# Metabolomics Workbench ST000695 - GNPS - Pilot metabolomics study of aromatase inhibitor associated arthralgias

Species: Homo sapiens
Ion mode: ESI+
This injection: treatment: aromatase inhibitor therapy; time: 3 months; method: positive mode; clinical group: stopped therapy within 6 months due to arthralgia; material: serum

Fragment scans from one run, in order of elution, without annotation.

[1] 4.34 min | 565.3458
<mass>195.0362 371.0553 565.3447 283.2011 116.9701 485.3514 361.2605 329.0135 427.2950 133.1008 524.1304 152.9878 361.2428 311.0120 135.0816 169.1033 237.1647 401.3035 211.1519 198.1394 319.2161 173.1372 157.1048 295.2156</mass>
<y>100 30 23 5 4 4 4 3 3 2 2 2 2 2 2 2 1 1 1 1 1 1 1 1</y>

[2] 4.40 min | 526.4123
<mass>526.4167 177.0911 327.1883 133.0652 509.3949 133.0865 184.0733 491.4280 89.0604 509.4169</mass>
<y>100 52 20 6 3 2 1 1 1 1</y>

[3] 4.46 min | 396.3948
<mass>59.0628 149.0238 396.3937 379.2108 101.0607 249.0757 261.1473 379.2604 71.0876 113.1325 338.3454 361.3162 119.0711 57.0720 55.0572 379.3105 361.2679 87.0464 217.1404</mass>
<y>100 51 41 25 9 8 7 4 4 3 3 3 2 2 2 2 2 1 1</y>

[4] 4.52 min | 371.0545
<mass>195.0352 371.0518 59.0624 329.0121 116.9681 129.0529 310.9801 311.0005 355.0661 232.9827 329.1004 101.0626 268.9433 268.2563 268.2694 134.9785 111.0409 353.3536 293.0148</mass>
<y>100 64 36 35 29 16 13 9 8 6 5 5 5 5 4 3 3 3 2</y>

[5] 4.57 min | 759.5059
<mass>219.1731 759.5027 184.0738 742.4667 177.1264 185.0741 371.0440 504.0990 430.0983 421.3305 504.1266 699.3237 195.0356 282.0565 281.0593 116.9664 699.3610 686.4145 655.3845</mass>
<y>100 91 48 17 13 12 11 9 8 8 7 6 6 5 3 3 2 2 2</y>

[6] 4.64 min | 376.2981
<mass>341.2657 358.2131 341.2983 182.1892 100.1167 274.9371 98.9796 359.2609</mass>
<y>100 77 75 55 54 45 40 26</y>

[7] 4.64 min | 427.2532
<mass>427.2511 179.0005 194.9954 164.9830 265.0837 180.9768 247.0558 247.0716 411.2199 410.3018 263.0537 281.0705 192.9817 180.9858</mass>
<y>100 15 11 4 3 3 3 2 2 2 2 2 1 1</y>

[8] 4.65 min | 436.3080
<mass>419.1650 436.3071 376.2909 419.3153 149.0234 418.3872 281.1320 394.3013 275.1571 391.2825 377.2934 418.1625 310.2142 216.1609 363.1010 292.2015 279.1595 154.0556 231.0016 167.0333 153.0544 71.0874 147.1319</mass>
<y>100 49 39 19 7 6 6 6 6 5 3 3 3 3 3 2 2 2 2 2 2 1 1</y>

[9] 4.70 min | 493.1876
<mass>493.1943 223.0531 476.2974 475.3260 251.0534 417.1691 364.1705 159.0782 420.2473 307.1064 305.0316 417.1414 476.3262 287.0182 413.3251 279.1202 363.1935 310.8822 308.1219 287.0409 241.0668 205.0310 433.0443 419.2699</mass>
<y>100 30 22 12 11 10 9 9 8 8 8 8 7 7 6 5 4 4 4 4 4 3 2 2</y>

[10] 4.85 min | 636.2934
<mass>619.3033 621.3062 509.1883 619.2778 565.2417 337.1585 515.9606 335.1854 265.1087 507.1633 494.9252</mass>
<y>100 68 56 48 31 17 13 10 6 4 4</y>

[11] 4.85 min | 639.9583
<mass>622.3128 510.1883 566.2510 623.3186 509.1850 454.1260 223.0516 453.1228 336.1807 279.1143 565.2477 280.1183 335.1770 272.2082 511.1896 224.0549 271.2057 567.2531 621.3094 398.0620 215.1425 397.0613</mass>
<y>100 34 25 14 11 8 6 4 4 4 4 3 3 3 3 3 2 2 2 1 1 1</y>

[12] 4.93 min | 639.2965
<mass>622.3112 510.1886 566.2510 509.1852 621.3100 454.1261 565.2476 336.1808 453.1225 335.1772 279.1146 223.0518 280.1179 272.2088 271.2057 224.0550 620.3195 215.1429 397.0599 398.0633</mass>
<y>100 30 30 15 9 8 6 6 5 5 4 4 3 3 3 2 1 1 1 1</y>

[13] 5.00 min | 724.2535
<mass>683.2330 724.2589 667.1961</mass>
<y>100 38 3</y>

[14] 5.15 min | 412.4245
<mass>412.4193 59.0625 395.3779 292.9979 395.2697 232.9821 352.0359 311.0098 359.3729 175.1307 261.1710 250.9903 395.2560 367.2737</mass>
<y>100 79 50 28 22 19 16 12 10 6 6 6 5 3</y>

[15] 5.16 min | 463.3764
<mass>463.3729 445.3650 446.1264 428.3646 177.0921 427.3676 430.1043 137.0593 127.0417 417.3756 403.3528</mass>
<y>100 43 15 11 9 9 6 3 3 3 3</y>

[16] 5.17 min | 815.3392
<mass>815.3403 195.0349 219.1738 546.2709 116.9696 621.0565</mass>
<y>100 53 5 3 1 1</y>

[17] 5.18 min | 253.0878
<mass>195.0368 116.9680 59.0632 253.0908 134.9786 88.9370 152.9901 114.9544 195.8792</mass>
<y>100 51 34 8 4 2 2 2 1</y>

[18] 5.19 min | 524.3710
<mass>524.3704 184.0725 506.3712 104.1119 104.1024 507.4356 59.0663</mass>
<y>100 23 4 2 2 2 1</y>

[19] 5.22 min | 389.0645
<mass>195.0365 116.9682 371.0567 389.0691 134.9790 152.9886 329.0019</mass>
<y>100 28 20 7 4 2 1</y>

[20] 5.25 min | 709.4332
<mass>514.4622 709.4327 697.5432 650.4539 260.2095 605.0718 59.0621 195.0388 668.2375 638.4246 59.0889</mass>
<y>100 78 38 36 18 14 13 8 7 7 7</y>

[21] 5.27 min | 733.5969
<mass>675.5425 184.0738 733.5908 657.5261</mass>
<y>100 23 16 1</y>

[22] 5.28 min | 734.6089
<mass>676.5441 184.0733 675.5427 185.0759</mass>
<y>100 29 12 5</y>

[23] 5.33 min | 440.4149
<mass>440.4094 340.3198 283.2633 300.2890 384.3522 380.2924 102.0907 395.2622 123.1172 195.0383 62.0631 115.0755 149.0213 184.1736</mass>
<y>100 26 15 4 1 1 1 1 1 1 1 1 1 1</y>

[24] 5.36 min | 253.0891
<mass>195.0362 116.9679 59.0629 253.0890 134.9786 152.9878 88.9370 110.9490 114.9548</mass>
<y>100 45 35 11 4 3 2 1 1</y>

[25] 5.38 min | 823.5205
<mass>805.5473 778.5494 219.1743 386.1583 185.0795 184.0672 719.2869 86.0958</mass>
<y>100 49 28 28 19 19 19 13</y>

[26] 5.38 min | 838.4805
<mass>838.4718 780.5383 779.5657 184.0744 778.4824 649.5312</mass>
<y>100 15 12 9 3 3</y>

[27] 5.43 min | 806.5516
<mass>806.5593 748.5483 184.0730 665.4672 661.4482 650.4397 649.4333 724.5437 661.4743 723.5478 664.4604 621.4362 606.4135 804.0322 788.5483 690.4631 661.4980 650.4525 623.4938 222.0843 789.5096 550.3449 354.1308 540.4836 724.5095 724.5706 720.5329</mass>
<y>100 18 16 4 4 3 3 3 3 2 2 2 2 1 1 1 1 1 1 1 1 1 1 1 1 1 1</y>

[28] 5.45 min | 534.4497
<mass>534.4507 195.0373 106.0861 165.0921 116.9705 397.0514 493.2170 88.0792 340.2001 439.1266 88.0757</mass>
<y>100 44 28 19 5 3 2 2 2 1 1</y>

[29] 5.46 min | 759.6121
<mass>701.5585 184.0739</mass>
<y>100 27</y>

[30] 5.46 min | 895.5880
<mass>701.5538 895.5881 184.0735 683.5407 723.5428</mass>
<y>100 18 16 2 1</y>

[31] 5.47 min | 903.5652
<mass>626.5213 625.5172 886.5502 798.5184 340.2994 552.3438 723.5452 339.2847 624.5237 709.4398 770.5065 720.5327 721.0334 885.5237 843.4595 739.5162</mass>
<y>100 22 21 4 4 3 2 2 2 2 2 1 1 1 1 1</y>

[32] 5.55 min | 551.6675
<mass>551.6620 469.3614 59.0628 469.3138 366.3058 177.1156 351.2814 133.0888 516.4616 184.0724 413.3240 402.3625 173.1310 239.1488 97.0969 89.0579</mass>
<y>100 62 23 20 5 5 4 4 4 4 4 4 4 3 2 1</y>

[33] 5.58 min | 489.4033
<mass>489.4077 59.0620 328.2585 195.0295 166.0966 195.0409</mass>
<y>100 18 11 8 8 3</y>

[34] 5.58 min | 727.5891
<mass>184.0735 668.4425 709.5491 544.4504 184.2227 124.9995 725.2408 86.0973</mass>
<y>100 16 4 3 2 2 2 2</y>

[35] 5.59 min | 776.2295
<mass>776.2329 355.0699 371.1031 184.0733 445.1198 429.0876 741.1867 503.1064 281.0504 341.0147 185.0751 593.4542 297.0851 266.9989 223.0639 717.4539 299.0629 519.1411 741.2236 389.1158 359.0196 717.4252 723.5311 221.0847 415.0408 285.0096 773.7738 773.1458 207.0302 225.0428 369.9145 124.9950 503.3372 315.0879 147.0642 503.0719</mass>
<y>100 47 42 37 21 18 15 15 14 11 6 6 5 5 4 4 3 3 3 3 3 2 2 2 1 1 1 1 1 1 1 1 1 1 1 1</y>

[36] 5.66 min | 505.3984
<mass>505.4000 59.0627 444.9914 165.0896</mass>
<y>100 67 4 2</y>

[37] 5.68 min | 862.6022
<mass>804.5494 862.5988 184.0740 845.4465 777.5302 845.5182 845.5483</mass>
<y>100 26 10 2 1 1 1</y>

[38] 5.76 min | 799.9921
<mass>184.0732 754.5436 219.1688 754.5690 462.3850 740.5061 124.9983 219.1820 185.0748</mass>
<y>100 42 16 15 14 13 7 5 4</y>

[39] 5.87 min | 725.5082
<mass>666.4832 542.4910 195.0335 146.9818 502.4856 723.2374</mass>
<y>100 62 8 4 3 2</y>

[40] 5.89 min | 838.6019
<mass>780.5542 838.6090 184.0728</mass>
<y>100 21 11</y>
